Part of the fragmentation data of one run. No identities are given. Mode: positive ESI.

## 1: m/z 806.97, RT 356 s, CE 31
537.60:289 541.79:576 543.27:564 545.18:391 607.85:307 608.71:457 649.28:364 660.65:392 661.85:318 695.22:562 707.43:277 724.47:475 725.25:536 742.13:536 744.28:456 744.96:285 746.36:999 759.95:288 760.60:285 773.40:384 788.19:311 789.81:380

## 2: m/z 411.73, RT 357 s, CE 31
159.00:281 251.20:208 252.95:710 253.89:271 259.13:179 299.40:293 314.22:223 327.35:649 353.12:207 355.21:237 356.16:315 366.32:397 367.29:537 368.26:321 369.31:620 380.61:999 382.93:374 384.76:852 393.09:545 395.98:189 399.13:789 409.18:156

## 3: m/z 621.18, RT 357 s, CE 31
263.67:26 310.40:41 311.24:102 319.61:22 353.07:41 366.34:107 367.27:331 368.28:49 375.95:22 422.35:412 423.34:999 424.39:163 438.48:32 447.30:28 465.16:101 467.16:50 488.89:27 508.99:30 577.19:383 578.28:97 579.26:100 580.32:25

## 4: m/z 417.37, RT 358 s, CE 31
175.07:33 305.28:999 306.46:81 358.12:31 384.46:31 399.52:23

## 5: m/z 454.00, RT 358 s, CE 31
200.24:185 281.06:193 297.25:155 301.22:152 318.84:159 340.94:154 363.89:999 379.04:158 379.95:227 393.12:327 407.07:258 408.15:212 408.83:623 410.01:153 411.02:226 414.94:169 421.25:595 422.35:550 423.43:293 425.58:250 435.16:688 436.19:583

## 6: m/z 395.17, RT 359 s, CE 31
152.24:25 153.12:999 264.11:57 264.84:231

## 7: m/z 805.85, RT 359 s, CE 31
411.11:187 606.70:190 631.65:262 649.05:244 663.06:343 693.15:203 728.93:282 733.19:202 743.22:209 745.62:269 758.22:210 760.10:250 761.29:278 768.57:480 773.60:227 775.60:221 786.25:250 787.54:188 788.58:206 789.91:342 804.16:200 805.60:999

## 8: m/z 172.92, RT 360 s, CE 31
141.06:999

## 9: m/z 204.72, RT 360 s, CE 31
145.15:21 149.11:28 154.10:24 158.14:70 159.02:156 159.99:122 160.97:999 162.08:38 163.03:31 170.01:81 172.06:62 172.98:112 175.98:50 177.04:65 178.94:157 186.22:129 187.10:225 188.00:24

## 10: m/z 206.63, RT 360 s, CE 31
125.22:73 133.21:115 135.22:80 145.05:80 147.18:108 149.01:93 151.12:287 160.06:120 161.00:759 161.97:423 163.04:939 165.13:143 173.94:999 174.97:995 177.08:521 178.14:105 179.06:595 188.11:324 189.11:452 191.12:126 192.08:189 195.12:118

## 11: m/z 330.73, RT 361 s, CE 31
297.74:332 298.79:999 315.82:53 316.70:75

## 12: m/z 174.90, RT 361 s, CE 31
142.18:29 143.07:999

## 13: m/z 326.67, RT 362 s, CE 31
280.96:31 294.77:999 312.57:79

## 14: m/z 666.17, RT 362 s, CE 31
507.06:999 508.83:272 511.01:237 512.31:264 513.19:265 588.52:234 603.74:402 604.82:424 608.63:254 609.43:301 618.91:686 619.91:244 620.92:610 621.70:360 622.74:398 632.92:645 634.83:292 635.87:403 636.78:517 641.77:284 647.79:346 650.78:340

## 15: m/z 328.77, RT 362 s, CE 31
296.73:999 314.56:79

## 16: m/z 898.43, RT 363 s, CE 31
339.44:20 599.46:449 601.53:546 603.55:38 863.60:82 881.64:999

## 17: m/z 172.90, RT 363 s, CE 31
141.03:999

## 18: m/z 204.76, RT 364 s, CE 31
149.14:26 158.01:31 159.02:109 160.05:104 161.00:999 162.07:37 163.14:25 169.34:22 170.12:39 171.98:74 173.01:55 175.96:27 177.03:66 179.00:250 186.08:148 187.10:226

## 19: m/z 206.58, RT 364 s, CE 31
151.08:52 160.08:38 161.03:93 162.03:68 163.07:89 165.01:26 173.99:999 175.03:105 176.34:30 176.97:77 178.08:25 179.12:63 188.20:91 189.12:103 190.55:27 191.20:61 191.91:76

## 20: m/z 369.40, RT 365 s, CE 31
135.11:561 147.17:535 149.22:372 161.13:826 175.25:379 189.16:536 201.15:188 203.20:603 215.25:448 217.31:285 219.25:201 229.26:308 233.32:575 243.28:999 245.30:189 247.26:290 257.21:551 259.30:571 273.23:386 285.24:196 287.33:540 313.26:197

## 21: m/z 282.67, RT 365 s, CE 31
153.13:271 177.01:72 207.08:67 209.14:62 210.93:65 223.00:229 224.90:83 236.12:167 237.07:329 238.15:107 239.02:164 247.22:136 249.97:375 251.02:616 252.97:176 255.10:147 264.28:204 265.09:999 266.08:104 266.97:161 267.92:77 268.92:157

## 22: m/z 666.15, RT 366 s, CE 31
409.62:299 511.43:239 535.35:272 553.30:522 604.80:250 605.40:574 606.34:227 609.46:577 619.26:741 620.88:505 623.30:297 633.28:639 634.45:296 635.38:892 636.46:512 637.19:295 639.06:233 643.05:488 644.95:280 647.04:566 648.74:231 666.46:999

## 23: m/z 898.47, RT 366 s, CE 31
339.40:24 599.56:468 601.49:511 603.52:39 863.72:89 881.61:999

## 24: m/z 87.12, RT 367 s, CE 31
55.15:999 57.09:80 69.14:649 87.06:28

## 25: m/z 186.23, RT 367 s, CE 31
107.15:25 110.04:397 111.19:45 123.17:228 125.09:30 126.15:55 139.04:70 140.13:45 141.09:49 142.07:58 143.07:83 149.19:40 150.57:45 151.21:133 153.04:150 154.01:133 155.04:29 157.02:61 159.08:30 167.07:374 168.29:385 169.02:999

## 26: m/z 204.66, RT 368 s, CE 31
135.14:24 145.21:24 149.21:24 154.24:21 158.13:87 159.01:148 160.28:160 160.99:999 169.17:39 170.12:93 172.00:137 172.95:41 176.08:32 177.10:94 179.09:249 186.10:212 187.11:378 188.15:32

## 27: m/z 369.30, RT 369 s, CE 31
133.11:163 135.15:553 147.20:560 149.19:327 161.22:785 175.21:406 189.22:528 203.28:595 215.27:537 217.24:245 219.33:192 229.28:390 233.31:626 243.19:999 245.27:200 247.23:263 257.23:583 259.31:584 273.29:342 285.31:162 287.28:497 313.29:199

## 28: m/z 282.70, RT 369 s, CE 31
153.12:999 177.10:95 207.23:83 210.93:80 218.88:75 219.90:100 223.03:151 236.09:143 237.07:354 238.03:144 238.97:253 247.18:118 249.99:659 251.08:517 252.21:77 253.18:130 255.13:92 264.14:271 265.09:910 266.07:189 266.97:141 267.99:136

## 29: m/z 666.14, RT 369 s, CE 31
387.47:223 394.74:210 397.94:218 442.11:313 502.64:256 552.46:212 553.42:277 598.29:184 609.29:250 618.95:179 620.48:168 623.18:205 629.54:235 633.29:999 634.24:289 636.24:263 645.54:202 646.90:446 647.61:478 648.59:326 650.38:337 656.82:170

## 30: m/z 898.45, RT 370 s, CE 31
339.38:22 599.45:445 601.55:527 603.54:58 863.74:83 881.62:999

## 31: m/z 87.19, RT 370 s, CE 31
55.08:999 57.13:102 69.14:675

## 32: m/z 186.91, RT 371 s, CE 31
111.15:46 113.15:33 123.18:152 126.16:60 127.15:105 128.04:29 129.10:88 139.15:44 140.17:94 141.07:129 142.05:69 143.06:112 144.18:42 151.14:99 154.02:115 155.10:601 157.08:32 158.07:31 159.11:57 168.24:315 169.03:999 170.05:121

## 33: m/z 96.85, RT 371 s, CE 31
55.13:443 67.22:154 69.21:999 79.13:901

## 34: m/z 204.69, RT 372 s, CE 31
149.10:39 158.03:55 158.97:147 160.04:76 161.06:999 161.95:27 168.88:61 170.04:72 171.99:120 173.08:47 175.13:22 176.12:23 177.10:67 179.03:218 186.03:275 187.04:357

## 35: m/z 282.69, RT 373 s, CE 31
197.09:97 207.07:109 209.14:106 220.01:83 223.06:264 236.14:216 237.04:425 237.99:164 239.01:305 240.04:82 241.03:94 247.20:203 249.96:612 251.02:860 252.98:257 253.99:153 255.01:205 264.12:396 265.09:999 266.06:145 266.99:137 267.99:140

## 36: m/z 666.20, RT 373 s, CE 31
229.74:194 401.51:209 601.76:162 603.54:214 605.23:185 606.40:174 607.24:238 609.39:219 612.65:260 619.29:391 628.34:197 631.68:205 633.37:876 634.64:255 635.76:212 637.04:179 641.18:205 642.25:164 647.36:999 648.81:478 649.81:384 651.03:339

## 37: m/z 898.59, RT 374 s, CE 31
599.56:443 601.55:495 603.51:46 863.76:75 881.63:999

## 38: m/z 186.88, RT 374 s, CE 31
111.07:56 123.09:161 126.19:52 127.12:45 129.07:38 139.09:34 140.15:69 141.11:112 142.02:52 143.10:197 144.07:32 146.10:51 151.03:89 154.21:82 155.03:369 157.02:49 158.08:41 159.06:70 168.15:222 169.04:999 170.13:77 186.93:80

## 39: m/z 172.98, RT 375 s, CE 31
140.05:78 141.06:999

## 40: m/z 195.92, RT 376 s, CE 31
163.94:999

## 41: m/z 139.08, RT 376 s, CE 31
107.07:610 121.06:999 125.02:116 139.04:113

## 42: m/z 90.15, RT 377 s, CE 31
58.11:116 60.12:28 61.33:219 62.08:631 72.13:999 90.16:47

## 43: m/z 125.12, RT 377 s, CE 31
93.04:113 107.01:999 125.04:85

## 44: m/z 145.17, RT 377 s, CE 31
85.13:216 98.33:25 99.16:233 101.08:22 127.02:999

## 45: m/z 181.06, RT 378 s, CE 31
133.07:475 134.13:857 135.10:214 148.95:999 152.08:39 160.96:21 162.10:52 163.07:60

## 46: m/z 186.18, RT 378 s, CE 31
110.15:999 111.11:115 123.17:118 126.09:269 139.26:193 140.14:192 140.99:121 142.03:80 143.06:182 149.14:47 151.10:82 153.28:167 154.05:535 155.01:88 155.98:67 157.05:223 158.14:131 159.05:72 167.01:861 168.09:438 169.08:711 170.01:150

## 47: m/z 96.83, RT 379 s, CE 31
55.06:222 67.22:47 69.13:776 79.10:999

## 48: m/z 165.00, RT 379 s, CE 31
118.02:164 131.96:716 133.00:999 133.95:409 134.93:29 149.94:44 150.86:22

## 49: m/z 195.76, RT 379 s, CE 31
164.06:999

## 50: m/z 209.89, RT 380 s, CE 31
139.03:126 163.06:58 164.03:90 164.99:23 166.07:26 167.07:125 176.94:96 177.91:999 179.08:42 179.94:69 181.04:34 182.00:58 191.04:92 192.03:90 195.17:28

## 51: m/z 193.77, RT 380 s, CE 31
121.12:76 133.19:32 135.17:38 146.93:461 148.12:92 149.00:999 150.00:69 151.16:65 152.17:46 160.99:322 161.96:729 162.97:104 164.11:46 164.99:353 166.08:124 173.08:36 175.03:449 176.15:108 176.95:40 178.38:41 179.16:40 179.93:31

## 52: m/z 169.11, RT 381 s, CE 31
107.12:88 109.19:44 122.26:21 123.14:162 125.08:21 126.14:23 131.96:52 133.07:39 135.06:22 136.15:77 136.97:940 140.11:59 141.11:298 150.16:226 151.09:999 152.13:47 154.96:22

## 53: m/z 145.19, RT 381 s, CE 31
85.11:188 98.35:33 99.14:243 100.98:23 102.01:20 127.02:999

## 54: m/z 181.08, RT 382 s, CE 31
105.01:57 132.11:23 133.10:589 134.14:999 135.10:280 136.07:21 148.97:716 152.07:91 153.10:27 160.99:24 162.00:56 163.06:82 164.13:22

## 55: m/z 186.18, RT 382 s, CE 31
110.06:816 111.14:82 123.10:136 126.14:229 138.22:89 139.11:230 140.20:158 141.11:175 142.12:115 143.03:203 149.21:102 151.11:91 153.26:206 153.96:819 154.98:103 155.99:68 157.05:330 158.06:138 167.06:999 168.14:526 169.05:664 170.10:176

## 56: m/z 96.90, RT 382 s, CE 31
55.14:225 56.14:34 67.31:118 68.18:90 69.17:800 79.18:999

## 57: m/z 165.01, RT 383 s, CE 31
117.99:92 131.99:424 132.99:999 133.96:226 149.93:27

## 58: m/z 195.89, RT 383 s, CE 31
164.03:999

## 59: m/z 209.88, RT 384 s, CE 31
139.09:77 163.02:49 163.98:83 167.11:80 177.23:101 177.94:999 179.98:38 182.01:34 191.09:46 192.06:50

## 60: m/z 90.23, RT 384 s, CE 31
61.26:132 62.13:309 72.08:999 72.99:30 90.14:37

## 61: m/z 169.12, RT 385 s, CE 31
107.19:82 109.14:43 123.12:171 125.07:28 136.15:47 136.97:578 140.14:43 141.14:266 150.32:234 151.10:999 152.11:46

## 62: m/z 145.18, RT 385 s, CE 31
85.10:157 98.26:22 99.08:264 100.99:31 102.06:27 127.03:999

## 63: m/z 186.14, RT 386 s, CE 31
95.13:73 110.04:823 111.17:77 123.16:108 126.09:177 138.23:72 139.13:160 140.09:164 141.07:244 142.09:78 142.96:242 149.22:85 151.14:90 153.06:81 153.96:363 155.10:67 157.11:300 158.22:140 167.08:999 168.24:558 169.06:746 170.02:498

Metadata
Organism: Rattus norvegicus
Acquired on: Thermo Q Exactive Orbitrap
Sample: material: brain tissue; method: positive mode, reversed phase C18-PFP; chromatography: Reversed phase; ACE Excel 2 C18-PFP (100 x 2.1mm, 2um)
Title: Cocaine administration and withdrawal
